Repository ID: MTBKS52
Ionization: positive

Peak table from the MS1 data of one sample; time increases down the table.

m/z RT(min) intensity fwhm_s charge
189.955 1.89 4.1e1 5 -
298.552 1.90 2.3e1 2 -
564.160 1.90 1.2e1 3 -
269.150 1.91 3.6e1 3 -
409.071 1.91 1.0e1 5 -
290.125 1.92 2.1e1 4 -
159.032 1.92 1.5e1 3 -
241.149 1.93 3.9e1 3 -
111.992 1.93 5.1e0 6 -
170.047 1.94 4.9e1 3 -
112.965 1.94 7.1e0 6 -
111.027 1.95 1.4e1 3 -
117.939 1.95 1.0e1 4 -
169.010 1.96 3.1e1 5 -
114.973 1.96 7.1e0 5 -
121.065 1.99 1.0e1 3 -
229.148 2.00 2.6e1 6 -
102.097 2.00 5.8e0 6 -
143.960 2.00 7.1e0 4 -
252.099 2.04 1.3e1 3 -
307.073 2.05 1.1e1 5 -
157.037 2.05 9.1e0 7 -
285.084 2.05 7.5e0 2 -
100.507 2.05 7.1e0 8 -
111.981 2.05 4.2e0 3 -
193.121 2.06 7.1e0 3 -
157.995 2.09 1.2e1 6 -
114.973 2.09 1.1e1 4 -
112.015 2.11 5.9e0 6 -
113.968 2.12 4.7e1 27 -
186.955 2.12 2.3e1 7 -
154.992 2.12 7.1e0 5 -
141.959 2.13 5.0e1 27 -
208.937 2.13 6.1e0 3 -
102.099 2.14 7.1e0 4 -
133.062 2.14 5.1e0 4 -
171.030 2.15 2.2e1 2 -
275.094 2.15 1.5e1 3 -
102.023 2.16 5.0e0 4 -
111.026 2.16 1.4e1 7 -
355.052 2.16 5.1e0 4 -
120.080 2.18 6.1e0 7 -
158.012 2.20 9.1e0 6 -
157.033 2.20 7.1e0 4 -
202.954 2.20 7.1e0 4 -
128.953 2.21 3.5e1 12 -
115.967 2.21 8.1e0 9 -
141.961 2.22 4.6e1 5 -
481.074 2.22 2.6e1 4 -
111.028 2.22 1.4e1 5 -
565.094 2.22 6.1e0 2 -
131.972 2.24 7.0e0 4 -
335.111 2.27 4.9e1 4 -
186.955 2.27 2.5e1 6 -
281.048 2.28 6.1e0 2 -
160.072 2.29 3.2e1 3 -
155.009 2.29 6.6e0 4 -
130.054 2.31 7.1e0 5 -
100.511 2.31 6.1e0 5 -
355.995 2.32 2.1e1 4 -
111.022 2.32 1.5e1 7 -
169.973 2.33 1.0e1 3 -
538.089 2.33 5.4e1 3 -
114.977 2.33 1.7e1 6 -
158.004 2.34 1.3e1 11 -
102.017 2.35 6.3e0 5 -
112.962 2.37 1.0e1 7 -
186.954 2.38 2.5e1 3 -
102.094 2.38 1.0e1 3 -
376.148 2.38 8.1e0 3 -
347.092 2.38 6.1e0 4 -
129.036 2.38 4.4e0 6 -
113.969 2.38 4.2e1 5 -
111.025 2.39 1.6e1 4 -
154.986 2.39 8.1e0 6 -
315.167 2.39 6.1e0 3 -
215.134 2.40 1.2e1 4 -
117.936 2.41 1.0e1 6 -
100.512 2.42 9.1e0 3 -
111.023 2.43 1.9e1 3 -
102.022 2.43 8.1e0 6 -
328.175 2.44 2.5e1 3 -
145.930 2.44 1.1e1 7 -
113.966 2.45 4.1e1 7 -
112.959 2.46 1.2e1 5 -
186.957 2.47 2.7e1 8 -
281.101 2.47 1.0e1 4 -
102.100 2.47 8.1e0 3 -
110.019 2.48 6.1e0 4 -
159.960 2.49 1.1e1 4 -
130.969 2.49 5.6e1 54 -
112.023 2.49 5.1e0 3 -
115.970 2.50 8.1e0 9 -
100.513 2.51 7.1e0 4 -
186.145 2.53 8.1e0 5 -
143.963 2.53 8.1e0 4 -
102.096 2.55 6.1e0 7 -
111.985 2.55 5.9e0 4 -
107.050 2.56 8.1e0 4 -
100.509 2.56 5.1e0 6 -
